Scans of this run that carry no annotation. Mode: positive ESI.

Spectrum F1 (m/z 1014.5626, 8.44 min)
mz & I % \\
146.983 & 43 \\
164.990 & 8 \\
184.076 & 9 \\
276.930 & 4 \\
389.916 & 4 \\
472.894 & 4 \\
480.957 & 5 \\
526.331 & 5 \\
605.556 & 9 \\
606.554 & 4 \\
627.553 & 19 \\
628.539 & 20 \\
751.378 & 4 \\
751.537 & 22 \\
752.517 & 23 \\
753.484 & 4 \\
753.522 & 5 \\
784.585 & 4 \\
808.445 & 4 \\
808.561 & 9 \\
809.599 & 6 \\
810.343 & 4 \\
810.422 & 5 \\
810.595 & 100 \\
811.361 & 4 \\
811.462 & 10 \\
811.608 & 53 \\
812.470 & 5 \\
812.602 & 25 \\
813.547 & 5 \\
813.619 & 5 \\
837.705 & 4 \\
852.596 & 4 \\
878.481 & 4 \\
878.565 & 6 \\
879.595 & 4 \\

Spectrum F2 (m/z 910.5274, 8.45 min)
mz & I % \\
104.108 & 7 \\
146.968 & 10 \\
184.078 & 8 \\
226.956 & 8 \\
246.911 & 4 \\
255.970 & 5 \\
283.017 & 19 \\
286.987 & 7 \\
303.979 & 7 \\
305.918 & 11 \\
305.979 & 100 \\
306.986 & 27 \\
307.971 & 5 \\
341.307 & 4 \\
361.263 & 5 \\
430.914 & 4 \\
479.202 & 4 \\
605.549 & 9 \\
627.436 & 9 \\
627.525 & 18 \\
628.533 & 6 \\
668.619 & 4 \\
751.533 & 17 \\
752.520 & 7 \\
780.561 & 7 \\
782.538 & 4 \\
810.602 & 35 \\
811.555 & 6 \\
811.600 & 13 \\
910.536 & 13 \\

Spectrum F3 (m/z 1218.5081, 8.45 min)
mz & I % \\
146.982 & 16 \\
184.068 & 13 \\
393.356 & 4 \\
467.229 & 4 \\
627.508 & 5 \\
723.503 & 5 \\
751.527 & 14 \\
752.506 & 4 \\
753.544 & 5 \\
754.549 & 4 \\
778.579 & 4 \\
779.521 & 4 \\
780.448 & 5 \\
782.532 & 7 \\
784.528 & 4 \\
784.602 & 4 \\
785.583 & 5 \\
809.583 & 5 \\
810.293 & 4 \\
810.443 & 4 \\
810.598 & 100 \\
811.453 & 4 \\
811.526 & 16 \\
811.600 & 41 \\
812.604 & 15 \\
813.591 & 6 \\
835.642 & 4 \\
836.607 & 4 \\
837.550 & 3 \\
837.611 & 10 \\
837.681 & 10 \\
878.561 & 4 \\
879.590 & 7 \\

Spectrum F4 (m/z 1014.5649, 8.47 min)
mz & I % \\
146.985 & 15 \\
164.956 & 3 \\
188.020 & 3 \\
560.751 & 3 \\
605.548 & 10 \\
627.523 & 17 \\
628.510 & 5 \\
749.499 & 3 \\
750.504 & 3 \\
751.520 & 39 \\
752.531 & 18 \\
753.477 & 4 \\
753.538 & 3 \\
808.494 & 3 \\
808.581 & 8 \\
809.607 & 6 \\
810.359 & 4 \\
810.413 & 4 \\
810.592 & 100 \\
811.249 & 3 \\
811.397 & 3 \\
811.480 & 7 \\
811.605 & 51 \\
812.610 & 19 \\
813.632 & 6 \\
814.621 & 3 \\
878.587 & 4 \\
878.620 & 5 \\
879.563 & 4 \\

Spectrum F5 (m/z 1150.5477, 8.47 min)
mz & I % \\
146.984 & 7 \\
160.978 & 5 \\
184.086 & 7 \\
376.993 & 6 \\
606.553 & 5 \\
627.501 & 10 \\
627.543 & 14 \\
629.532 & 5 \\
647.668 & 5 \\
663.746 & 5 \\
751.333 & 5 \\
751.510 & 20 \\
752.510 & 12 \\
797.594 & 7 \\
810.391 & 7 \\
810.490 & 21 \\
810.596 & 100 \\
811.512 & 12 \\
811.600 & 70 \\
812.402 & 5 \\
812.609 & 28 \\
878.443 & 5 \\
878.586 & 9 \\
879.565 & 8 \\

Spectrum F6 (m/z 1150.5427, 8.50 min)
mz & I % \\
146.986 & 12 \\
184.069 & 7 \\
465.221 & 5 \\
533.936 & 5 \\
627.527 & 8 \\
628.536 & 7 \\
751.420 & 5 \\
751.507 & 15 \\
752.486 & 5 \\
752.527 & 11 \\
753.538 & 8 \\
780.384 & 4 \\
784.598 & 5 \\
808.525 & 5 \\
810.378 & 5 \\
810.416 & 8 \\
810.462 & 12 \\
810.598 & 100 \\
811.421 & 8 \\
811.601 & 62 \\
812.604 & 9 \\
818.566 & 5 \\
852.744 & 5 \\
878.589 & 15 \\
879.581 & 10 \\
880.589 & 6 \\

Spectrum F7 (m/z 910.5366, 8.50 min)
mz & I % \\
110.108 & 5 \\
146.986 & 28 \\
184.076 & 6 \\
248.192 & 5 \\
283.012 & 14 \\
284.021 & 4 \\
286.987 & 6 \\
303.272 & 4 \\
303.992 & 5 \\
305.914 & 9 \\
305.978 & 100 \\
306.961 & 9 \\
306.987 & 14 \\
362.930 & 5 \\
404.910 & 4 \\
430.937 & 4 \\
551.196 & 5 \\
605.551 & 7 \\
606.599 & 5 \\
627.524 & 14 \\
628.542 & 11 \\
649.517 & 5 \\
751.238 & 5 \\
751.471 & 6 \\
751.522 & 8 \\
780.563 & 5 \\
796.585 & 4 \\
810.523 & 8 \\
810.580 & 23 \\
810.608 & 25 \\
811.561 & 11 \\
811.610 & 17 \\
910.524 & 17 \\

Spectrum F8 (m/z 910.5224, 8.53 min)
mz & I % \\
104.113 & 5 \\
146.965 & 4 \\
146.986 & 20 \\
147.985 & 4 \\
184.074 & 5 \\
226.949 & 6 \\
282.992 & 8 \\
283.022 & 16 \\
286.982 & 10 \\
303.956 & 5 \\
303.984 & 4 \\
305.935 & 13 \\
305.984 & 100 \\
306.949 & 10 \\
306.984 & 20 \\
307.988 & 5 \\
336.942 & 4 \\
362.928 & 4 \\
627.490 & 5 \\
627.533 & 10 \\
628.532 & 7 \\
654.582 & 5 \\
751.470 & 6 \\
751.529 & 28 \\
784.571 & 6 \\
810.585 & 23 \\
811.489 & 5 \\
811.553 & 7 \\
811.627 & 8 \\
812.628 & 5 \\
907.480 & 6 \\
908.533 & 4 \\

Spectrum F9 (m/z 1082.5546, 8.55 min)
mz & I % \\
146.983 & 19 \\
158.951 & 4 \\
164.976 & 6 \\
200.944 & 5 \\
305.985 & 5 \\
605.576 & 5 \\
606.563 & 4 \\
627.525 & 14 \\
628.519 & 7 \\
669.873 & 4 \\
751.439 & 7 \\
751.525 & 22 \\
752.531 & 8 \\
753.473 & 5 \\
753.530 & 4 \\
796.572 & 4 \\
808.548 & 4 \\
808.600 & 7 \\
809.558 & 6 \\
810.350 & 4 \\
810.599 & 100 \\
811.484 & 5 \\
811.589 & 60 \\
812.488 & 10 \\
812.606 & 21 \\
813.597 & 6 \\
878.552 & 9 \\
878.604 & 6 \\
879.609 & 4 \\
880.534 & 5 \\
881.585 & 5 \\
911.498 & 5 \\
1012.635 & 4 \\
1013.637 & 4 \\

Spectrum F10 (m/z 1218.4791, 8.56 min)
mz & I % \\
184.080 & 14 \\
605.552 & 4 \\
627.529 & 5 \\
751.525 & 8 \\
780.533 & 6 \\
782.578 & 5 \\
783.548 & 6 \\
784.583 & 7 \\
802.872 & 4 \\
808.572 & 5 \\
809.587 & 7 \\
810.361 & 6 \\
810.599 & 100 \\
811.435 & 6 \\
811.491 & 12 \\
811.583 & 40 \\
812.609 & 16 \\
835.633 & 9 \\
836.534 & 4 \\
836.599 & 5 \\
836.653 & 5 \\
837.623 & 15 \\
837.701 & 15 \\
838.669 & 5 \\
839.683 & 5 \\
878.556 & 18 \\
878.591 & 21 \\
879.542 & 7 \\
879.607 & 17 \\
880.598 & 8 \\
946.474 & 5 \\
946.574 & 6 \\
1082.525 & 6 \\
1082.577 & 4 \\

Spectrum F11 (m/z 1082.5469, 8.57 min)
mz & I % \\
146.986 & 11 \\
174.956 & 4 \\
182.976 & 5 \\
184.064 & 8 \\
226.937 & 5 \\
270.978 & 4 \\
336.919 & 4 \\
406.921 & 5 \\
453.281 & 4 \\
605.530 & 5 \\
606.542 & 5 \\
627.471 & 6 \\
627.527 & 9 \\
628.529 & 12 \\
668.268 & 7 \\
676.865 & 5 \\
751.463 & 7 \\
751.522 & 37 \\
752.459 & 6 \\
752.520 & 5 \\
753.548 & 5 \\
754.534 & 4 \\
783.583 & 6 \\
808.488 & 7 \\
808.548 & 5 \\
808.593 & 8 \\
810.479 & 12 \\
810.597 & 100 \\
811.410 & 7 \\
811.605 & 75 \\
812.558 & 10 \\
812.611 & 20 \\
813.602 & 7 \\
878.573 & 5 \\
878.614 & 6 \\
879.588 & 8 \\

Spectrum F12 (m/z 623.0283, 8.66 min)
mz & I % \\
216.919 & 9 \\
226.938 & 7 \\
232.908 & 7 \\
248.928 & 7 \\
269.936 & 12 \\
286.930 & 5 \\
289.909 & 7 \\
289.942 & 12 \\
290.907 & 5 \\
290.929 & 7 \\
291.932 & 11 \\
331.958 & 18 \\
332.023 & 6 \\
351.942 & 9 \\
354.933 & 7 \\
373.963 & 9 \\
391.957 & 5 \\
393.953 & 9 \\
395.971 & 6 \\
413.958 & 19 \\
413.986 & 17 \\
415.980 & 15 \\
455.986 & 24 \\
475.902 & 6 \\
475.979 & 18 \\
476.996 & 8 \\
477.993 & 34 \\
478.995 & 7 \\
539.923 & 8 \\
540.004 & 100 \\
540.995 & 11 \\
541.031 & 11 \\
557.948 & 11 \\
558.016 & 44 \\
602.024 & 7 \\
623.025 & 80 \\

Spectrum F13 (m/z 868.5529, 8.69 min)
mz & I % \\
146.984 & 100 \\
165.001 & 7 \\
184.075 & 12 \\
200.956 & 13 \\
226.943 & 7 \\
267.258 & 5 \\
336.828 & 5 \\
467.263 & 5 \\
526.329 & 6 \\
604.555 & 5 \\
605.420 & 6 \\
605.497 & 6 \\
605.535 & 12 \\
605.582 & 13 \\
606.556 & 10 \\
607.537 & 6 \\
613.495 & 5 \\
627.528 & 68 \\
628.451 & 5 \\
628.538 & 24 \\
751.527 & 46 \\
752.484 & 14 \\
752.523 & 9 \\
782.558 & 6 \\
784.586 & 6 \\
804.605 & 5 \\
808.574 & 8 \\
810.595 & 87 \\
811.522 & 19 \\
811.594 & 31 \\
812.524 & 6 \\
812.597 & 17 \\
868.553 & 12 \\

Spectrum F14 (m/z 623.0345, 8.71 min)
mz & I % \\
125.995 & 8 \\
186.944 & 6 \\
216.925 & 8 \\
269.992 & 8 \\
285.959 & 6 \\
287.947 & 6 \\
289.927 & 8 \\
289.951 & 13 \\
290.931 & 9 \\
291.933 & 6 \\
329.956 & 7 \\
331.955 & 17 \\
332.930 & 5 \\
333.941 & 6 \\
351.958 & 10 \\
353.959 & 7 \\
373.970 & 8 \\
391.977 & 7 \\
393.974 & 28 \\
395.976 & 9 \\
411.982 & 7 \\
413.985 & 17 \\
414.956 & 7 \\
415.969 & 16 \\
416.959 & 6 \\
455.982 & 29 \\
457.984 & 14 \\
475.942 & 8 \\
475.993 & 27 \\
477.911 & 5 \\
477.986 & 29 \\
478.992 & 7 \\
540.005 & 100 \\
541.013 & 23 \\
558.016 & 39 \\
623.034 & 81 \\

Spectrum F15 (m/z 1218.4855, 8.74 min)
mz & I % \\
146.984 & 14 \\
184.075 & 8 \\
627.513 & 13 \\
628.517 & 8 \\
751.501 & 12 \\
752.489 & 6 \\
778.554 & 4 \\
784.521 & 5 \\
784.578 & 6 \\
786.583 & 6 \\
788.649 & 7 \\
808.537 & 5 \\
809.565 & 7 \\
810.441 & 11 \\
810.602 & 100 \\
811.596 & 60 \\
812.610 & 18 \\
813.623 & 4 \\
823.685 & 10 \\
824.531 & 4 \\
836.586 & 10 \\
837.652 & 10 \\
837.697 & 11 \\
838.607 & 6 \\
838.699 & 5 \\
874.775 & 5 \\
878.453 & 6 \\
878.600 & 11 \\
879.563 & 11 \\
879.606 & 7 \\
946.586 & 4 \\
947.605 & 4 \\

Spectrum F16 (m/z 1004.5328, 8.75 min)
mz & I % \\
146.966 & 11 \\
146.988 & 16 \\
336.906 & 7 \\
394.811 & 6 \\
465.150 & 6 \\
467.237 & 6 \\
488.887 & 5 \\
603.520 & 7 \\
605.545 & 17 \\
605.586 & 6 \\
606.570 & 9 \\
627.535 & 21 \\
650.777 & 6 \\
751.523 & 26 \\
752.510 & 17 \\
773.515 & 6 \\
782.576 & 7 \\
796.580 & 9 \\
809.558 & 8 \\
810.245 & 5 \\
810.432 & 6 \\
810.597 & 100 \\
811.596 & 47 \\
812.537 & 8 \\
812.607 & 12 \\
813.582 & 6 \\
837.688 & 6 \\
867.561 & 6 \\
868.549 & 9 \\
880.600 & 5 \\
932.548 & 5 \\

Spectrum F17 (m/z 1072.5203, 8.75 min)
mz & I % \\
140.069 & 5 \\
146.985 & 21 \\
184.074 & 12 \\
185.077 & 5 \\
226.951 & 6 \\
556.890 & 6 \\
606.557 & 7 \\
627.474 & 7 \\
627.536 & 11 \\
628.518 & 5 \\
751.520 & 25 \\
752.494 & 9 \\
753.459 & 5 \\
784.513 & 6 \\
784.579 & 10 \\
808.577 & 9 \\
810.598 & 100 \\
811.477 & 7 \\
811.600 & 47 \\
812.603 & 10 \\
840.522 & 6 \\
868.515 & 6 \\
869.550 & 9 \\
910.517 & 5 \\

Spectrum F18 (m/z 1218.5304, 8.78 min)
mz & I % \\
146.982 & 14 \\
184.079 & 12 \\
352.906 & 5 \\
627.512 & 5 \\
628.534 & 6 \\
751.501 & 16 \\
751.539 & 16 \\
752.515 & 7 \\
753.535 & 6 \\
781.557 & 6 \\
782.562 & 6 \\
784.563 & 5 \\
800.539 & 5 \\
808.586 & 8 \\
810.376 & 9 \\
810.508 & 20 \\
810.595 & 100 \\
810.842 & 5 \\
811.429 & 5 \\
811.591 & 55 \\
812.608 & 24 \\
813.568 & 10 \\
835.664 & 7 \\
836.603 & 5 \\
838.639 & 5 \\
839.626 & 6 \\
871.603 & 5 \\
878.580 & 11 \\
879.512 & 6 \\
879.608 & 13 \\
880.606 & 5 \\

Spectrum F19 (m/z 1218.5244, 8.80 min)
mz & I % \\
146.985 & 9 \\
184.074 & 12 \\
265.258 & 5 \\
606.526 & 6 \\
627.521 & 13 \\
749.470 & 5 \\
751.445 & 5 \\
751.519 & 14 \\
752.499 & 8 \\
807.521 & 5 \\
808.564 & 5 \\
809.532 & 5 \\
810.469 & 17 \\
810.592 & 100 \\
811.372 & 5 \\
811.596 & 42 \\
812.625 & 16 \\
835.623 & 4 \\
836.647 & 5 \\
837.621 & 7 \\
837.667 & 8 \\
838.594 & 5 \\
838.655 & 6 \\
876.522 & 4 \\
878.514 & 7 \\
878.585 & 15 \\
879.591 & 9 \\
946.583 & 4 \\
947.570 & 7 \\
989.548 & 4 \\

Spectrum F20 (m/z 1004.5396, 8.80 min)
mz & I % \\
146.984 & 35 \\
206.062 & 5 \\
226.953 & 7 \\
288.980 & 5 \\
311.010 & 6 \\
450.847 & 5 \\
528.863 & 5 \\
530.881 & 5 \\
532.900 & 5 \\
605.554 & 11 \\
606.541 & 5 \\
627.526 & 15 \\
629.526 & 6 \\
655.597 & 5 \\
751.522 & 18 \\
752.539 & 11 \\
753.527 & 6 \\
777.564 & 7 \\
782.558 & 7 \\
796.583 & 8 \\
798.584 & 7 \\
806.537 & 4 \\
808.515 & 4 \\
808.571 & 8 \\
810.431 & 7 \\
810.601 & 100 \\
811.591 & 53 \\
812.483 & 6 \\
812.550 & 9 \\
812.607 & 12 \\
852.597 & 4 \\
853.581 & 4 \\
936.469 & 5 \\

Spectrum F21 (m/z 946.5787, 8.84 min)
mz & I % \\
109.107 & 3 \\
146.982 & 52 \\
147.991 & 3 \\
164.994 & 6 \\
216.922 & 3 \\
270.959 & 3 \\
270.986 & 4 \\
336.943 & 3 \\
465.231 & 3 \\
467.260 & 4 \\
572.878 & 3 \\
605.455 & 4 \\
605.545 & 15 \\
606.456 & 3 \\
606.526 & 3 \\
606.564 & 6 \\
626.546 & 3 \\
627.526 & 30 \\
628.506 & 12 \\
628.544 & 13 \\
629.517 & 5 \\
751.380 & 3 \\
751.524 & 39 \\
752.525 & 20 \\
753.522 & 5 \\
808.534 & 6 \\
808.582 & 6 \\
809.525 & 4 \\
810.346 & 4 \\
810.605 & 100 \\
811.395 & 4 \\
811.477 & 3 \\
811.600 & 34 \\
812.595 & 11 \\
813.558 & 4 \\
813.635 & 4 \\

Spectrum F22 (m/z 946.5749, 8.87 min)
mz & I % \\
146.984 & 65 \\
147.993 & 4 \\
164.987 & 3 \\
184.080 & 2 \\
200.955 & 5 \\
226.954 & 6 \\
336.922 & 2 \\
404.919 & 4 \\
467.235 & 3 \\
469.271 & 2 \\
526.252 & 2 \\
540.896 & 2 \\
566.779 & 2 \\
604.550 & 3 \\
605.461 & 3 \\
605.549 & 12 \\
606.566 & 6 \\
607.531 & 2 \\
626.482 & 2 \\
627.366 & 3 \\
627.533 & 36 \\
628.529 & 19 \\
629.546 & 3 \\
751.525 & 50 \\
752.529 & 22 \\
753.455 & 3 \\
753.510 & 5 \\
753.560 & 6 \\
808.540 & 6 \\
808.607 & 4 \\
810.595 & 100 \\
811.476 & 5 \\
811.604 & 53 \\
812.604 & 17 \\
813.627 & 4 \\
878.561 & 2 \\

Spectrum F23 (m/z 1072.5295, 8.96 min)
mz & I % \\
146.986 & 23 \\
164.997 & 8 \\
270.980 & 8 \\
336.926 & 7 \\
378.922 & 8 \\
382.893 & 6 \\
384.845 & 6 \\
430.911 & 9 \\
598.852 & 7 \\
605.544 & 6 \\
606.555 & 9 \\
627.538 & 31 \\
640.508 & 6 \\
672.771 & 6 \\
708.835 & 7 \\
751.479 & 12 \\
751.530 & 19 \\
752.409 & 9 \\
752.525 & 12 \\
753.549 & 6 \\
784.573 & 10 \\
796.583 & 6 \\
809.513 & 6 \\
809.591 & 7 \\
810.409 & 6 \\
810.463 & 6 \\
810.557 & 44 \\
810.605 & 100 \\
811.607 & 62 \\
812.498 & 6 \\
812.605 & 17 \\
813.628 & 11 \\
852.555 & 6 \\
868.561 & 9 \\
878.602 & 6 \\
879.610 & 7 \\

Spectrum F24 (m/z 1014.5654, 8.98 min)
mz & I % \\
146.982 & 26 \\
147.990 & 4 \\
184.078 & 3 \\
216.928 & 5 \\
336.930 & 5 \\
362.930 & 3 \\
394.892 & 4 \\
398.907 & 3 \\
404.905 & 3 \\
472.878 & 5 \\
543.908 & 3 \\
605.476 & 4 \\
605.566 & 7 \\
606.562 & 5 \\
606.604 & 4 \\
627.539 & 20 \\
628.553 & 6 \\
728.681 & 3 \\
751.359 & 3 \\
751.534 & 18 \\
752.434 & 4 \\
752.483 & 9 \\
752.537 & 13 \\
753.504 & 4 \\
753.543 & 5 \\
782.769 & 3 \\
808.526 & 3 \\
808.610 & 6 \\
810.449 & 5 \\
810.605 & 100 \\
811.480 & 5 \\
811.610 & 51 \\
812.277 & 3 \\
812.591 & 12 \\
878.582 & 7 \\
879.583 & 7 \\

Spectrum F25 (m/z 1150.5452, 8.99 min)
mz & I % \\
146.983 & 10 \\
226.956 & 7 \\
378.931 & 3 \\
437.197 & 4 \\
468.804 & 4 \\
605.581 & 5 \\
627.512 & 4 \\
628.537 & 7 \\
632.844 & 4 \\
736.475 & 4 \\
751.534 & 16 \\
752.515 & 6 \\
780.494 & 4 \\
796.607 & 4 \\
797.547 & 3 \\
808.585 & 4 \\
809.477 & 4 \\
809.614 & 4 \\
810.371 & 5 \\
810.496 & 17 \\
810.600 & 100 \\
811.455 & 7 \\
811.533 & 14 \\
811.596 & 45 \\
812.555 & 16 \\
812.611 & 20 \\
813.630 & 7 \\
817.537 & 5 \\
825.645 & 4 \\
836.678 & 4 \\
878.595 & 17 \\
879.533 & 6 \\
879.585 & 10 \\
880.578 & 6 \\
923.724 & 4 \\
953.550 & 4 \\

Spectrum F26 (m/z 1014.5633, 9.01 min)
mz & I % \\
146.984 & 33 \\
158.970 & 3 \\
164.990 & 4 \\
218.889 & 3 \\
218.918 & 3 \\
226.954 & 6 \\
270.960 & 4 \\
336.928 & 4 \\
404.919 & 5 \\
420.894 & 4 \\
422.907 & 3 \\
472.851 & 3 \\
472.893 & 4 \\
540.893 & 4 \\
605.558 & 8 \\
606.555 & 5 \\
627.381 & 3 \\
627.488 & 6 \\
627.545 & 19 \\
628.535 & 17 \\
629.490 & 3 \\
751.523 & 28 \\
752.513 & 15 \\
754.516 & 6 \\
808.547 & 7 \\
808.617 & 5 \\
809.544 & 3 \\
810.375 & 6 \\
810.438 & 6 \\
810.489 & 13 \\
810.601 & 100 \\
811.437 & 4 \\
811.606 & 59 \\
812.605 & 18 \\
878.586 & 7 \\
879.525 & 5 \\

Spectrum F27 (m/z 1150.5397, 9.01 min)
mz & I % \\
146.985 & 24 \\
226.940 & 9 \\
342.891 & 5 \\
412.826 & 6 \\
430.923 & 5 \\
605.534 & 7 \\
627.547 & 7 \\
751.464 & 11 \\
751.518 & 18 \\
752.524 & 12 \\
780.543 & 4 \\
808.572 & 9 \\
809.591 & 10 \\
810.447 & 8 \\
810.597 & 100 \\
811.469 & 8 \\
811.606 & 72 \\
812.465 & 5 \\
812.580 & 17 \\
812.637 & 17 \\
878.530 & 8 \\
878.581 & 15 \\
879.544 & 5 \\
879.602 & 7 \\
879.653 & 5 \\
1014.572 & 5 \\

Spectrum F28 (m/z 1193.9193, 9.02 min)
mz & I % \\
184.080 & 38 \\
226.952 & 9 \\
358.850 & 6 \\
362.906 & 5 \\
718.827 & 6 \\
743.565 & 7 \\
751.526 & 7 \\
783.587 & 7 \\
784.575 & 9 \\
784.614 & 7 \\
788.525 & 7 \\
788.628 & 28 \\
789.625 & 20 \\
790.566 & 7 \\
794.765 & 6 \\
808.504 & 8 \\
810.419 & 7 \\
810.457 & 7 \\
810.592 & 100 \\
811.404 & 6 \\
811.456 & 8 \\
811.519 & 27 \\
811.603 & 43 \\
812.622 & 21 \\
813.616 & 11 \\
868.538 & 9 \\
878.613 & 6 \\
879.590 & 7 \\
910.543 & 5 \\
1142.800 & 5 \\

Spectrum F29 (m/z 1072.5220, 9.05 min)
mz & I % \\
134.924 & 6 \\
146.985 & 38 \\
158.969 & 11 \\
164.986 & 10 \\
226.923 & 9 \\
226.949 & 8 \\
260.944 & 5 \\
270.983 & 11 \\
336.924 & 8 \\
404.920 & 10 \\
430.900 & 6 \\
435.095 & 5 \\
599.506 & 6 \\
605.549 & 11 \\
627.515 & 9 \\
627.540 & 12 \\
628.534 & 8 \\
749.520 & 6 \\
751.420 & 6 \\
751.515 & 27 \\
752.470 & 6 \\
752.528 & 9 \\
753.515 & 6 \\
796.524 & 6 \\
808.507 & 7 \\
810.426 & 5 \\
810.597 & 100 \\
810.962 & 5 \\
811.492 & 9 \\
811.613 & 49 \\
812.612 & 8 \\
868.489 & 8 \\
868.533 & 8 \\
869.450 & 5 \\

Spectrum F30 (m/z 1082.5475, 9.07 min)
mz & I % \\
135.004 & 6 \\
146.987 & 9 \\
184.071 & 4 \\
226.953 & 5 \\
421.210 & 3 \\
467.261 & 4 \\
488.858 & 4 \\
537.686 & 3 \\
605.552 & 4 \\
606.558 & 3 \\
624.870 & 3 \\
627.338 & 3 \\
627.394 & 3 \\
627.533 & 21 \\
628.532 & 8 \\
710.856 & 3 \\
744.869 & 3 \\
751.522 & 30 \\
752.405 & 4 \\
752.520 & 7 \\
753.543 & 5 \\
784.592 & 3 \\
808.549 & 4 \\
808.595 & 6 \\
809.651 & 4 \\
810.346 & 3 \\
810.592 & 100 \\
811.496 & 6 \\
811.593 & 40 \\
812.539 & 6 \\
812.612 & 25 \\
813.635 & 6 \\
823.623 & 4 \\
878.569 & 5 \\
879.551 & 4 \\
879.596 & 4 \\

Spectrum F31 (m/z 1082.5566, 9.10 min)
mz & I % \\
146.984 & 22 \\
158.970 & 6 \\
200.956 & 3 \\
216.931 & 4 \\
226.954 & 7 \\
270.978 & 4 \\
336.927 & 7 \\
344.865 & 3 \\
352.887 & 3 \\
420.744 & 4 \\
443.184 & 3 \\
472.914 & 4 \\
538.798 & 4 \\
605.518 & 3 \\
605.548 & 5 \\
627.524 & 13 \\
628.533 & 4 \\
751.403 & 7 \\
751.538 & 14 \\
752.471 & 5 \\
752.530 & 15 \\
753.513 & 4 \\
782.574 & 4 \\
808.542 & 6 \\
809.508 & 3 \\
809.598 & 4 \\
810.415 & 6 \\
810.474 & 11 \\
810.599 & 100 \\
811.458 & 4 \\
811.521 & 13 \\
811.600 & 56 \\
812.615 & 19 \\
813.621 & 5 \\
878.582 & 9 \\
879.613 & 7 \\

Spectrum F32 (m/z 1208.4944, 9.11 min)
mz & I % \\
146.977 & 11 \\
184.079 & 7 \\
198.083 & 6 \\
199.088 & 5 \\
216.921 & 7 \\
226.951 & 20 \\
270.989 & 7 \\
287.175 & 6 \\
472.909 & 5 \\
598.838 & 4 \\
605.547 & 6 \\
627.427 & 5 \\
627.549 & 5 \\
628.513 & 5 \\
629.542 & 5 \\
660.791 & 5 \\
751.526 & 19 \\
752.528 & 12 \\
782.588 & 5 \\
796.578 & 4 \\
810.428 & 7 \\
810.473 & 12 \\
810.608 & 100 \\
811.600 & 58 \\
812.616 & 30 \\
813.555 & 8 \\
823.689 & 7 \\
838.637 & 5 \\
871.572 & 5 \\
878.599 & 10 \\
879.577 & 5 \\
936.545 & 4 \\

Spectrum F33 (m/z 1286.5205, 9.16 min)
mz & I % \\
158.968 & 9 \\
226.944 & 16 \\
362.921 & 6 \\
492.940 & 6 \\
625.497 & 6 \\
627.544 & 7 \\
628.526 & 11 \\
751.523 & 14 \\
784.584 & 7 \\
808.602 & 6 \\
810.591 & 100 \\
811.519 & 16 \\
811.603 & 31 \\
812.594 & 15 \\
878.527 & 8 \\
878.597 & 14 \\
879.597 & 14 \\
948.576 & 6 \\
1018.688 & 6 \\

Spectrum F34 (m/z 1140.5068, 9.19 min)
mz & I % \\
135.006 & 8 \\
146.985 & 24 \\
158.965 & 10 \\
164.991 & 7 \\
216.920 & 10 \\
226.951 & 18 \\
421.230 & 6 \\
430.914 & 10 \\
472.888 & 6 \\
571.906 & 6 \\
616.776 & 6 \\
627.547 & 22 \\
751.432 & 7 \\
751.479 & 11 \\
752.519 & 13 \\
782.581 & 6 \\
784.613 & 6 \\
787.476 & 6 \\
808.422 & 8 \\
809.579 & 10 \\
810.396 & 6 \\
810.520 & 23 \\
810.593 & 100 \\
811.278 & 5 \\
811.434 & 7 \\
811.607 & 47 \\
812.583 & 15 \\
813.572 & 6 \\
868.575 & 5 \\
870.573 & 6 \\
878.585 & 13 \\

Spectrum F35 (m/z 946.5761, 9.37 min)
mz & I % \\
135.002 & 9 \\
146.984 & 64 \\
188.015 & 6 \\
200.927 & 5 \\
200.957 & 13 \\
216.920 & 10 \\
226.950 & 28 \\
244.962 & 7 \\
270.979 & 12 \\
336.928 & 10 \\
342.841 & 6 \\
352.900 & 8 \\
404.908 & 13 \\
410.861 & 7 \\
424.974 & 5 \\
462.843 & 5 \\
467.259 & 6 \\
474.941 & 7 \\
506.355 & 5 \\
605.544 & 12 \\
606.548 & 12 \\
627.384 & 5 \\
627.531 & 50 \\
628.536 & 18 \\
629.551 & 8 \\
751.497 & 36 \\
751.532 & 45 \\
752.534 & 34 \\
753.444 & 6 \\
753.507 & 11 \\
808.572 & 11 \\
810.604 & 100 \\
811.605 & 58 \\
812.572 & 16 \\
812.622 & 13 \\
813.605 & 9 \\

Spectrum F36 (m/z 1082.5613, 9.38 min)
mz & I % \\
146.985 & 17 \\
158.963 & 7 \\
200.942 & 6 \\
216.919 & 6 \\
226.948 & 22 \\
265.860 & 4 \\
270.977 & 12 \\
327.921 & 4 \\
336.927 & 4 \\
378.873 & 4 \\
398.982 & 4 \\
412.827 & 5 \\
420.872 & 6 \\
430.901 & 4 \\
474.925 & 4 \\
488.879 & 5 \\
542.922 & 7 \\
560.489 & 5 \\
605.558 & 7 \\
608.880 & 5 \\
627.530 & 16 \\
664.741 & 5 \\
684.833 & 5 \\
734.809 & 5 \\
751.409 & 5 \\
751.530 & 19 \\
752.524 & 14 \\
756.758 & 5 \\
808.554 & 8 \\
810.377 & 6 \\
810.601 & 100 \\
811.485 & 7 \\
811.603 & 75 \\
812.490 & 5 \\
812.604 & 15 \\
878.610 & 6 \\

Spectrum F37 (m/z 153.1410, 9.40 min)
mz & I % \\
96.088 & 14 \\
98.085 & 13 \\
111.094 & 7 \\
125.108 & 5 \\
153.139 & 100 \\

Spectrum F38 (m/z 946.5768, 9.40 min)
mz & I % \\
135.003 & 11 \\
146.983 & 64 \\
158.965 & 5 \\
164.988 & 6 \\
200.956 & 20 \\
216.925 & 11 \\
226.914 & 5 \\
226.949 & 18 \\
270.974 & 14 \\
336.883 & 5 \\
336.934 & 7 \\
354.897 & 5 \\
362.938 & 5 \\
394.886 & 7 \\
404.907 & 11 \\
420.882 & 5 \\
472.903 & 4 \\
526.308 & 5 \\
540.901 & 9 \\
605.460 & 5 \\
605.559 & 16 \\
606.571 & 7 \\
627.527 & 36 \\
628.542 & 18 \\
749.511 & 5 \\
751.442 & 8 \\
751.520 & 49 \\
752.518 & 14 \\
753.486 & 8 \\
753.533 & 8 \\
810.474 & 15 \\
810.591 & 100 \\
811.472 & 7 \\
811.589 & 44 \\
812.527 & 9 \\
812.612 & 17 \\

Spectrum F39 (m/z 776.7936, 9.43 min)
mz & I % \\
135.003 & 19 \\
146.987 & 17 \\
158.963 & 23 \\
176.053 & 7 \\
183.976 & 6 \\
184.040 & 11 \\
184.074 & 100 \\
200.957 & 26 \\
216.922 & 16 \\
218.929 & 6 \\
226.952 & 19 \\
232.914 & 6 \\
234.915 & 5 \\
243.942 & 10 \\
244.982 & 5 \\
270.966 & 5 \\
298.003 & 5 \\
301.008 & 7 \\
310.938 & 7 \\
336.898 & 12 \\
465.235 & 6 \\
569.370 & 5 \\
658.788 & 5 \\

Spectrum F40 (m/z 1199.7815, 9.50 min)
mz & I % \\
515.936 & 1 \\
658.832 & 1 \\
731.403 & 1 \\
810.539 & 2 \\
810.607 & 4 \\
811.533 & 1 \\
811.592 & 2 \\
870.554 & 1 \\
1197.746 & 4 \\
1197.789 & 5 \\
1199.780 & 100 \\

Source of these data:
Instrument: maXis
This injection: method: positive mode LC-MS/MS, maXis; run type: blank
Data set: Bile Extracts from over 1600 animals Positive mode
